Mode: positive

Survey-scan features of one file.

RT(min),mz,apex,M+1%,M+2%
3.20,237.087,1.4e1,-,-
3.20,110.018,1.1e1,-,-
3.20,192.066,1.6e1,-,-
3.20,114.970,1.2e1,-,-
3.21,593.202,1.7e1,-,-
3.22,484.055,1.6e1,-,-
3.22,236.945,9.1e0,-,-
3.23,159.972,1.5e1,-,-
3.25,237.126,2.4e1,-,-
3.25,115.969,1.6e1,-,-
3.25,787.189,1.1e1,-,-
3.26,128.953,4.8e1,-,-
3.26,112.018,1.3e1,-,-
3.26,112.961,1.2e1,-,-
3.27,111.984,1.5e1,-,-
3.28,143.958,1.0e1,-,-
3.30,111.990,1.1e1,-,-
3.30,117.936,1.0e1,-,-
3.31,359.236,3.0e1,-,-
3.31,114.971,1.6e1,-,-
3.31,277.124,1.9e1,-,-
3.33,305.155,1.9e1,-,-
3.33,513.069,9.6e0,-,-
3.34,145.933,1.4e1,-,-
3.34,169.980,1.2e1,-,-
3.34,110.019,9.0e0,-,-
3.36,100.508,1.2e1,-,-
3.37,139.023,1.1e1,-,-
3.37,582.173,9.1e0,-,-
3.37,112.014,9.1e0,-,-
3.38,275.900,1.0e1,-,-
3.39,743.213,1.4e1,-,-
3.39,171.997,1.1e1,-,-
3.40,599.165,3.3e1,27,-
3.41,169.982,1.1e1,-,-
3.42,551.916,1.5e1,-,-
3.42,115.964,1.1e1,-,-
3.46,303.154,1.0e1,-,-
3.47,693.085,2.9e1,-,-
3.47,111.018,2.7e1,-,-
3.47,145.933,1.4e1,-,-
3.48,139.993,9.1e0,-,-
3.49,186.960,3.8e1,-,-
3.49,112.016,1.3e1,-,-
3.53,115.967,1.6e1,-,-
3.54,159.967,1.7e1,-,-
3.55,169.984,1.4e1,-,-
3.55,233.985,1.3e1,-,-
3.56,334.042,3.4e1,-,-
3.57,171.994,1.0e1,-,-
3.58,111.984,1.5e1,-,-
3.58,112.961,1.5e1,-,-
3.58,114.970,1.0e1,-,-
3.59,597.154,1.6e1,-,-
3.60,680.070,3.4e1,-,-
3.61,608.105,3.5e1,69,-
3.61,611.115,1.2e1,-,-
3.61,609.604,9.1e0,-,-
3.61,691.050,9.0e0,-,-
3.62,318.037,1.3e1,-,-
3.62,437.185,1.2e1,-,-
3.68,449.106,3.3e1,-,-
3.68,467.123,3.2e1,-,-
3.68,293.115,2.3e1,-,-
3.69,100.509,1.0e1,-,-
3.70,128.954,5.0e1,-,-
3.70,147.045,1.9e1,-,-
3.70,159.964,1.0e1,-,-
3.70,743.189,3.0e1,-,-
3.70,112.956,1.1e1,-,-
3.72,744.207,1.4e1,-,-
3.73,154.994,1.3e1,-,-
3.73,145.933,1.1e1,-,-
3.73,172.001,1.0e1,-,-
3.75,111.985,1.9e1,-,-
3.75,169.983,1.3e1,-,-
3.75,141.962,4.1e1,-,-
3.75,115.968,1.8e1,-,-
3.75,169.979,1.0e1,-,-
3.76,112.018,1.3e1,-,-
3.76,117.934,9.1e0,-,-
3.79,265.156,3.4e1,-,-
3.79,636.074,1.7e1,-,-
3.80,1794.379,3.6e1,-,-
3.80,605.150,2.3e1,-,-
3.80,339.047,1.8e1,-,-
3.80,601.107,1.5e1,-,-
3.80,599.133,1.4e1,-,-
3.80,1214.727,1.0e1,-,-
3.80,339.558,1.0e1,-,-
3.81,724.064,2.9e1,-,-
3.81,1219.220,2.5e1,-,-
3.81,629.149,2.5e1,-,-
3.81,925.149,2.2e1,-,-
3.81,1185.270,1.9e1,-,-
3.81,318.035,1.8e1,-,-
3.81,338.045,1.2e1,-,-
3.81,678.071,1.0e1,-,-
3.81,423.177,1.7e1,-,-
3.82,339.550,1.6e1,-,-
3.83,727.215,4.8e1,-,-
3.84,186.963,3.3e1,-,-
3.84,388.254,2.0e1,-,-
3.84,159.966,1.0e1,-,-
3.84,169.972,9.1e0,-,-
3.85,158.004,1.1e1,-,-
3.85,473.248,9.1e0,-,-
3.86,604.145,3.7e1,-,-
3.86,338.550,2.3e1,-,-
3.86,113.964,3.7e1,-,-
3.86,1183.265,3.5e1,-,-
3.86,409.188,3.3e1,-,-
3.86,406.172,2.9e1,-,-
3.86,1162.307,2.8e1,-,-
3.86,637.097,1.1e1,-,-
3.87,1199.236,2.7e1,-,-
3.87,605.139,1.6e1,-,-
3.87,112.016,1.6e1,-,-
3.87,115.968,1.2e1,-,-
3.87,111.990,1.0e1,-,-
3.87,117.936,9.1e0,-,-
3.88,1129.323,2.8e1,-,-
3.88,112.955,1.1e1,-,-
3.90,114.974,1.1e1,-,-
3.90,618.585,1.0e1,-,-
3.91,723.091,4.9e1,48,-
3.92,1221.336,2.8e1,-,-
3.97,186.959,3.9e1,-,-
3.97,640.283,2.2e1,-,-
3.98,145.928,1.4e1,-,-
3.98,338.052,1.3e1,-,-
3.99,111.982,1.6e1,-,-
3.99,171.991,9.1e0,-,-
4.00,110.018,1.4e1,-,-
4.01,169.981,1.0e1,-,-
4.03,117.939,1.0e1,-,-
4.03,100.509,9.1e0,-,-
4.03,114.970,1.3e1,-,-
4.04,652.811,4.8e1,-,-
4.05,667.080,3.7e1,-,-
4.05,452.229,3.0e1,-,-
4.05,666.097,2.0e1,-,-
4.05,594.611,1.4e1,-,-
4.06,659.097,3.7e1,-,-
4.06,592.623,3.7e1,-,-
4.06,618.571,2.7e1,-,-
4.06,708.064,2.0e1,-,-
4.06,660.090,1.2e1,-,-
4.07,1167.275,1.2e1,-,-
4.07,139.986,9.1e0,-,-
4.07,280.027,9.1e0,-,-
4.08,445.111,2.7e1,-,-
4.08,597.157,1.0e1,-,-
4.08,1295.210,4.8e1,-,-
4.08,478.565,2.0e1,-,-
4.08,677.136,2.0e1,-,-
4.08,674.059,1.3e1,-,-
4.08,481.077,1.1e1,-,-
4.10,139.025,1.1e1,-,-
4.11,613.175,1.3e1,-,-
4.12,471.089,3.9e1,-,-
4.12,112.017,2.0e1,-,-
4.12,610.260,1.9e1,-,-
4.12,117.934,9.8e0,-,-
4.13,186.956,3.0e1,-,-
4.13,112.959,1.2e1,-,-
4.14,642.283,1.2e1,-,-
4.14,589.292,1.0e1,-,-
4.15,1129.311,3.5e1,-,-
4.15,773.195,2.6e1,-,-
4.15,584.116,1.5e1,-,-
4.16,330.550,3.9e1,-,-
4.16,603.121,2.8e1,-,-
4.16,310.039,2.2e1,-,-
4.16,1185.237,2.2e1,-,-
4.16,549.171,2.0e1,-,-
4.16,331.063,1.4e1,-,-
4.16,141.054,1.2e1,-,-
4.16,529.135,1.1e1,-,-
4.17,592.114,4.8e1,-,-
4.17,593.124,3.4e1,-,-
4.17,591.614,2.9e1,-,-
4.17,665.090,2.6e1,-,-
4.17,169.976,1.0e1,-,-
4.18,111.987,2.0e1,-,-
4.19,463.222,1.6e1,-,-
4.19,667.075,1.1e1,-,-
4.19,143.960,8.5e0,-,-
4.19,665.261,1.3e1,-,-
4.22,257.067,9.2e0,-,-
4.24,476.310,2.4e1,-,-
4.24,757.226,1.7e1,-,-
4.25,112.018,1.4e1,-,-
4.25,169.981,1.2e1,-,-
4.25,182.977,1.0e1,-,-
4.25,236.933,1.0e1,-,-
4.26,234.950,1.2e1,-,-
4.27,449.106,2.3e1,-,-
4.27,139.027,1.0e1,-,-
4.28,563.217,3.2e1,-,-
4.29,596.567,3.3e1,-,-
4.29,619.151,2.2e1,-,-
4.29,1246.256,1.7e1,-,-
4.29,156.962,9.1e0,-,-
4.30,186.962,3.2e1,-,-
4.30,169.977,1.1e1,-,-
4.32,143.963,1.7e1,-,-
4.33,145.936,1.7e1,-,-
4.33,578.171,9.1e0,-,-
4.36,110.021,1.3e1,-,-
4.36,184.991,9.1e0,-,-
4.37,111.983,1.9e1,-,-
4.37,112.958,1.6e1,-,-
4.38,518.226,1.2e1,-,-
4.39,395.095,4.4e1,-,-
4.39,169.981,1.4e1,-,-
4.39,594.135,1.0e1,-,-
4.40,179.068,4.4e1,-,-
4.40,664.076,2.8e1,-,-
4.40,665.089,1.8e1,-,-
4.40,760.610,1.6e1,-,-
4.41,771.214,3.6e1,-,-
4.41,756.199,2.4e1,-,-
4.41,801.186,2.9e1,-,-
4.41,421.059,1.9e1,-,-
4.41,421.556,1.1e1,-,-
4.42,1464.297,4.2e1,-,-
4.42,1302.273,4.2e1,-,-
4.42,791.251,4.0e1,-,-
4.42,340.047,3.1e1,-,-
4.42,139.021,1.0e1,-,-
4.43,785.178,2.5e1,-,-
4.43,652.136,1.6e1,-,-
4.43,786.210,1.6e1,-,-
4.43,155.036,1.1e1,-,-
4.43,594.147,9.5e0,-,-
4.44,579.179,3.4e1,-,-
4.45,623.243,1.1e1,-,-
4.46,611.159,2.4e1,-,-
4.46,143.965,9.1e0,-,-
4.48,145.932,1.2e1,-,-
4.49,737.085,2.6e1,-,-
4.50,737.403,1.6e1,-,-
4.50,159.970,1.1e1,-,-
4.51,611.173,3.0e1,-,-
4.51,115.965,2.1e1,-,-
4.52,715.137,4.4e1,-,-
4.52,597.184,1.9e1,-,-
4.52,777.086,1.7e1,-,-
4.52,110.017,1.4e1,-,-
4.52,114.971,1.0e1,-,-
4.53,157.999,9.1e0,-,-
4.54,716.153,1.6e1,-,-
4.54,100.509,1.1e1,-,-
4.54,117.961,8.6e0,-,-
4.56,564.366,3.0e1,-,-
4.57,154.993,1.4e1,-,-
4.58,653.153,1.0e1,-,-
4.58,182.990,1.0e1,-,-
4.63,163.135,1.5e1,-,-
4.63,356.232,1.4e1,-,-
4.63,590.097,9.1e0,-,-
4.64,370.244,1.4e1,-,-
4.65,342.143,2.8e1,-,-
4.65,1063.378,1.4e1,-,-
4.66,312.138,3.2e1,-,-
4.66,137.061,2.8e1,-,-
4.66,258.016,1.3e1,-,-
4.66,468.238,1.0e1,-,-
4.67,375.003,2.2e1,-,-
4.68,165.057,4.0e1,-,-
4.68,789.228,1.5e1,-,-
4.68,169.979,1.2e1,-,-
4.68,577.161,4.2e1,31,-
4.69,545.203,3.1e1,-,-
4.69,360.162,2.9e1,-,-
4.69,540.241,2.6e1,-,-
4.70,114.973,1.1e1,-,-
4.72,557.167,1.9e1,-,-
4.72,139.989,1.0e1,-,-
4.73,141.960,3.7e1,-,-
4.73,112.016,2.1e1,-,-
4.73,159.968,9.1e0,-,-
4.74,533.201,1.0e1,-,-
4.76,110.019,1.4e1,-,-
4.76,156.967,1.0e1,-,-
4.77,145.929,9.1e0,-,-
4.79,115.965,1.4e1,-,-
4.79,117.935,1.0e1,-,-
4.79,110.017,1.2e1,-,-
4.79,787.191,1.1e1,-,-
4.80,141.963,3.2e1,-,-
4.80,111.986,2.0e1,-,-
4.81,100.509,1.3e1,-,-
4.81,154.990,1.1e1,-,-
4.82,595.171,4.8e1,-,-
4.82,577.163,4.8e1,-,-
4.82,171.991,1.2e1,-,-
4.83,186.963,3.9e1,-,-
4.83,758.350,2.1e1,-,-
4.84,657.376,1.1e1,-,-
4.85,428.073,3.4e1,-,-
4.85,679.104,3.3e1,-,-
4.85,678.087,3.2e1,-,-
4.85,165.058,2.4e1,-,-
4.85,429.069,1.9e1,-,-
4.85,1624.351,3.5e1,108,-
4.85,815.199,3.3e1,-,-
4.85,856.134,3.2e1,-,-
4.85,857.151,3.0e1,-,-
4.85,813.175,2.4e1,-,-
4.85,834.217,1.5e1,-,-
4.86,1571.447,3.1e1,-,-
4.86,809.169,2.3e1,-,-
4.86,744.753,1.6e1,-,-
4.86,1233.361,9.1e0,-,-
4.87,798.171,3.1e1,-,-
4.87,1565.347,2.1e1,-,-
4.89,413.067,3.8e1,34,-
4.89,785.201,3.0e1,-,-
4.89,649.077,2.6e1,-,-
4.89,405.081,1.6e1,-,-
4.90,625.180,2.5e1,-,-
4.90,100.506,9.1e0,-,-
4.92,677.182,2.8e1,-,-
4.92,241.894,9.1e0,-,-
4.93,171.998,1.3e1,-,-
4.94,433.078,2.5e1,-,-
4.94,389.137,1.0e1,-,-
4.95,516.153,4.5e1,-,-
4.95,114.974,1.2e1,-,-
4.96,117.934,8.6e0,-,-
4.96,141.962,4.2e1,-,-
4.96,186.963,3.8e1,-,-
4.96,579.175,3.3e1,-,-
4.96,495.134,1.4e1,-,-
4.97,567.170,3.0e1,-,-
4.98,154.994,1.3e1,-,-
5.00,111.984,2.4e1,-,-
5.00,182.980,1.2e1,-,-
5.01,139.993,1.1e1,-,-
5.01,690.221,1.0e1,-,-
5.01,156.965,9.1e0,-,-
5.02,662.194,1.3e1,-,-
5.03,331.091,2.1e1,-,-
5.03,209.152,9.1e0,-,-
5.04,738.125,3.8e1,43,-
5.04,650.254,9.1e0,-,-
5.04,158.000,9.1e0,-,-
5.06,169.977,1.5e1,-,-
5.08,347.077,4.9e1,-,-
5.08,141.960,4.1e1,-,-
5.09,509.134,4.8e1,-,-
5.10,186.956,4.1e1,-,-
5.11,100.507,1.3e1,-,-
5.12,110.019,1.7e1,-,-
5.12,145.933,1.6e1,-,-
5.12,154.993,1.4e1,-,-
5.13,787.217,2.9e1,-,-
5.13,552.262,1.7e1,-,-
5.13,139.990,1.1e1,-,-
5.15,112.016,2.1e1,-,-
5.15,169.981,1.6e1,-,-
5.15,158.002,1.1e1,-,-
5.18,799.175,4.2e1,-,-
5.18,171.996,1.8e1,-,-
5.19,503.188,4.6e1,-,-
5.19,115.966,1.8e1,-,-
5.19,126.958,1.0e1,-,-
5.20,111.985,1.8e1,-,-
5.20,112.961,1.4e1,-,-
5.22,341.143,1.5e1,-,-
5.22,509.134,1.1e1,-,-
5.23,114.970,1.1e1,-,-
5.23,123.046,9.1e0,-,-
5.24,105.031,1.9e1,-,-
5.24,169.977,1.7e1,-,-
5.24,778.264,1.4e1,-,-
5.27,110.019,1.6e1,-,-
5.27,877.167,1.2e1,-,-
5.29,1041.192,3.1e1,-,-
5.29,605.078,1.5e1,-,-
5.29,444.253,1.4e1,-,-
5.29,713.237,1.2e1,-,-
5.30,525.128,3.7e1,27,-
5.30,546.051,2.4e1,-,-
5.30,522.245,2.3e1,-,-
5.31,139.024,1.0e1,-,-
5.32,156.973,1.7e1,-,-
5.34,351.073,1.5e1,-,-
5.34,508.121,1.2e1,-,-
5.34,137.097,1.9e1,-,-
5.35,117.937,1.0e1,-,-
5.36,133.103,2.8e1,-,-
5.36,169.981,1.6e1,-,-
5.37,267.064,1.0e1,-,-
5.37,112.958,9.7e0,-,-
5.38,186.956,3.8e1,-,-
5.38,115.965,1.6e1,-,-
5.38,158.009,1.1e1,-,-
